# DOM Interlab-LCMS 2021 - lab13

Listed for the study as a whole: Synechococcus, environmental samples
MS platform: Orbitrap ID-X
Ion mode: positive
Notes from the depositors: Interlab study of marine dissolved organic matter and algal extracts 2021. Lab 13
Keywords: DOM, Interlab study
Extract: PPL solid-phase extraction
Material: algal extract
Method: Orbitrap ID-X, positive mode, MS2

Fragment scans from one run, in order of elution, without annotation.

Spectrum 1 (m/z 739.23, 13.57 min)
mz,intensity
739.18,34
542.95,450
541.95,999
541.90,25
527.92,24
524.92,22
523.92,40
509.89,23
497.80,251
483.66,59
314.59,160
313.58,740
303.48,295
285.45,159
271.42,50
265.37,82
253.39,87
229.37,57
211.34,133
183.32,51
179.28,254
173.54,154
161.26,72
151.26,158
133.23,243
95.18,47

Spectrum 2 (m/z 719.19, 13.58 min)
mz,intensity
719.28,75
701.20,33
544.02,66
543.02,176
526.00,189
524.99,454
522.91,345
521.90,701
521.86,22
506.96,46
505.82,67
504.81,36
314.59,202
313.59,999
298.57,40
284.44,61
283.44,318
280.54,73
244.47,43
228.36,50
227.35,335
209.33,64
181.30,44
163.27,156
135.25,87
133.22,93
95.18,50
89.15,128

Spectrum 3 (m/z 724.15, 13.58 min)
mz,intensity
724.15,999
681.12,17
680.11,36
657.06,13
656.05,12
561.93,5
527.92,40
498.81,46
497.85,7
497.80,165
468.66,10
467.65,51
313.58,50
289.45,19
250.36,10
249.36,84
173.55,26
173.54,13
109.14,6
91.13,6
85.11,10

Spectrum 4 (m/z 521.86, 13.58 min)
mz,intensity
521.90,95
521.86,999
521.82,49
364.04,23
341.45,23
295.03,22
286.25,23
284.01,25
279.51,24
191.30,27
173.55,117
173.53,51
171.27,40
166.73,23
163.87,28
163.27,38
158.71,27
148.13,28
133.22,32
97.20,36
95.18,33
93.16,29
77.35,21

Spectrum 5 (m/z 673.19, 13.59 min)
mz,intensity
673.19,513
673.07,46
460.74,209
459.74,884
415.67,45
371.60,34
327.53,29
283.46,47
265.43,20
239.39,22
221.36,72
178.29,20
177.29,280
175.27,32
134.22,52
133.22,953
131.20,38
130.22,95
90.15,30
89.15,999
87.13,74

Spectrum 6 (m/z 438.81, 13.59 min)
mz,intensity
422.77,32
421.77,165
240.39,75
239.39,999
195.32,43
177.29,80
151.25,43
133.22,450
130.22,25
90.15,20
89.15,546
85.19,25
71.16,35

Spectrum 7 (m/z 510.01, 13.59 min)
mz,intensity
510.01,514
509.89,41
509.85,33
300.61,69
299.60,314
297.45,33
283.56,196
283.46,52
282.56,936
281.57,338
272.55,71
271.54,343
255.50,174
254.50,999
253.51,335
183.28,32
133.22,44
95.18,29
89.15,64

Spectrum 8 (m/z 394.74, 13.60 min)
mz,intensity
378.70,74
377.70,273
196.32,81
195.32,999
177.29,85
151.25,61
133.22,362
130.22,67
107.18,46
90.15,22
89.15,601
85.19,55
71.16,71

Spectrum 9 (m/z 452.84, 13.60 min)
mz,intensity
452.84,24
435.80,40
240.39,85
239.39,999
195.32,46
177.29,73
151.25,50
149.17,20
134.22,26
133.22,445
95.18,47
89.15,540
71.16,32

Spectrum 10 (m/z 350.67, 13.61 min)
mz,intensity
334.63,60
333.63,342
271.53,26
173.55,34
152.25,53
151.25,999
133.22,263
130.22,105
107.18,40
90.15,27
89.15,889
85.19,148
71.16,238

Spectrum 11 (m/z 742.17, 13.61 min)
mz,intensity
742.39,6
742.29,20
742.18,999
724.42,6
714.11,6
691.25,6
680.93,7
579.96,9
567.04,11
566.03,7
545.90,12
539.03,5
498.81,48
497.80,131
486.69,13
485.68,50
479.06,6
452.14,6
313.58,36
297.92,6
267.39,70
251.15,6
173.55,33
173.54,16
153.19,13
97.12,8
95.18,15
85.11,6

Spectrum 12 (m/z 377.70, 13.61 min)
mz,intensity
377.70,65
361.65,40
336.66,56
333.63,36
333.40,27
318.59,40
286.23,23
196.32,62
195.32,644
179.27,36
177.29,108
173.54,33
151.25,167
146.86,26
146.85,43
139.18,306
133.22,437
130.22,39
121.15,92
107.18,57
103.14,25
99.07,24
90.15,40
89.15,999
85.19,95
81.15,39
73.10,93
71.16,191

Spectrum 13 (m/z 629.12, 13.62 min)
mz,intensity
629.12,428
416.67,193
415.67,974
371.60,49
327.53,51
283.46,35
265.43,21
239.39,24
221.36,72
178.29,24
177.29,297
173.54,46
134.22,56
133.22,999
131.20,36
130.22,92
90.15,32
89.15,994
87.13,60

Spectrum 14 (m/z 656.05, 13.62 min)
mz,intensity
656.18,6
656.05,999
498.81,48
497.80,177
493.84,7
400.56,10
399.56,55
313.58,20
173.54,24
127.16,5
97.12,8
95.18,13
85.11,8

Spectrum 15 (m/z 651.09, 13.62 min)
mz,intensity
651.11,21
454.81,298
453.81,916
314.59,212
313.58,999
239.47,28
216.35,63
215.34,626
159.26,52
141.23,56
95.18,243
81.15,30

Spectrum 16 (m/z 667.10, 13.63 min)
mz,intensity
667.08,279
497.80,54
470.82,144
469.82,451
314.59,203
313.58,999
232.36,27
231.35,300
199.29,28
175.27,42
143.21,91
125.18,21
111.19,56
95.18,30

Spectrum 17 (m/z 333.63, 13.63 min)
mz,intensity
173.55,41
173.54,58
165.22,38
151.25,477
133.22,212
130.22,35
107.18,47
97.20,23
90.15,21
89.15,999
85.19,164
73.14,22
71.16,283

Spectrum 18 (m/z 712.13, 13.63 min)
mz,intensity
712.14,999
661.90,9
655.46,8
596.82,7
551.90,8
549.92,10
536.96,11
498.81,8
497.80,49
496.79,34
495.78,124
457.66,54
455.64,18
439.78,8
313.58,18
311.57,13
243.33,11
239.36,14
173.54,16
146.85,9
146.84,13
97.12,10
95.18,13
81.15,14

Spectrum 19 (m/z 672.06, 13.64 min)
mz,intensity
672.06,999
498.81,53
497.80,172
459.74,87
415.57,48
313.58,16
197.27,13
177.29,26
133.22,85
97.12,6
89.15,80

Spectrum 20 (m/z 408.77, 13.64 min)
mz,intensity
391.73,28
363.67,105
196.32,67
195.32,999
177.29,56
173.55,23
173.54,40
151.25,46
133.22,304
130.21,23
107.18,38
89.15,500
85.19,25
73.10,69
71.16,36

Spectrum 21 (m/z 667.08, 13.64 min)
mz,intensity
667.08,147
497.80,35
470.82,137
469.82,427
314.59,189
313.58,999
232.36,31
231.35,269
199.29,30
175.27,26
157.24,31
143.21,68
125.18,47
111.19,42
95.18,23

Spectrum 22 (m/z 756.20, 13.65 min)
mz,intensity
756.20,999
682.09,25
559.95,97
500.71,27
499.71,60
498.81,54
497.80,138
485.11,24
395.32,23
344.23,20
321.94,22
321.49,52
314.59,30
313.58,196
281.41,79
280.05,21
247.38,38
225.83,20
190.44,20
173.54,224
173.54,43
154.81,19
137.45,17
122.34,14
99.63,14
95.18,14
92.52,12
84.02,23

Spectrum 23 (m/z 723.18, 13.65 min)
mz,intensity
723.23,224
723.16,113
645.45,60
597.75,64
525.90,103
497.80,327
484.85,106
483.85,454
467.65,112
314.59,206
313.59,999
311.57,72
287.43,98
245.38,297
227.35,372
202.64,61
195.30,107
189.30,94
173.54,680
141.88,54
136.91,61
125.22,76
123.86,52
110.27,70
107.19,74
95.18,76
92.18,58
89.63,61

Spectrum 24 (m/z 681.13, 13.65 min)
mz,intensity
681.14,183
665.12,239
664.11,726
609.00,256
608.00,401
552.88,262
551.88,452
496.76,362
495.76,772
483.85,274
469.82,170
439.64,150
314.59,100
313.58,999
299.55,156
277.49,95
245.38,268
231.35,137
227.35,260
184.26,120
173.54,159
171.27,99
161.58,106
146.85,101
146.84,105
116.52,94
109.21,142
97.20,124

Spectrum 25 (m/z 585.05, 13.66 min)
mz,intensity
585.05,271
568.01,21
372.60,208
371.60,999
327.53,54
283.46,43
239.39,27
221.36,44
178.29,22
177.29,236
173.54,53
134.22,40
133.22,680
130.22,63
90.15,29
89.15,695
87.13,36

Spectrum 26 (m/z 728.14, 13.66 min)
mz,intensity
728.15,999
689.42,36
689.35,38
654.14,33
617.33,38
536.50,40
498.81,48
497.81,122
471.65,45
412.36,32
399.22,34
395.58,30
391.50,39
313.59,65
256.69,32
253.36,80
251.28,34
186.77,37
173.54,359
155.26,34
145.68,32
144.64,32
139.57,30
137.87,31
99.06,31
95.18,45
94.50,31
91.15,29

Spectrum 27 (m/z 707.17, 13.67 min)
mz,intensity
674.09,77
664.12,101
643.72,59
512.91,320
511.91,799
510.90,136
497.88,92
489.29,65
483.85,60
454.81,73
453.81,278
449.84,63
314.59,317
313.59,999
274.45,115
273.44,451
256.42,69
255.41,539
254.40,212
253.40,284
217.36,102
173.55,170
173.54,505
153.28,130
151.26,71
135.25,69
95.18,80
81.15,86

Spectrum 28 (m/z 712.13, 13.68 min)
mz,intensity
555.24,196
498.81,400
497.80,806
457.66,451
453.81,765
313.59,999
215.34,413
198.02,180
194.61,181
173.54,339
161.71,168
146.85,198
142.75,176
109.21,210
97.55,149
97.16,178
95.18,192
91.89,163
81.15,177

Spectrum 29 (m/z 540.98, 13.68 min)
mz,intensity
540.98,158
540.92,47
523.94,24
328.53,220
327.53,999
283.46,49
262.38,67
239.39,43
221.36,39
178.29,21
177.29,215
173.54,34
134.22,55
133.22,828
130.22,86
90.15,34
89.15,823
87.13,28

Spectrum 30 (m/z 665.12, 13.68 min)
mz,intensity
665.13,48
552.88,25
496.76,39
468.84,225
467.84,653
314.59,214
313.58,999
283.54,31
230.38,64
229.37,520
173.54,77
173.29,66
155.26,49
109.21,261
95.18,53
83.17,22
81.15,32
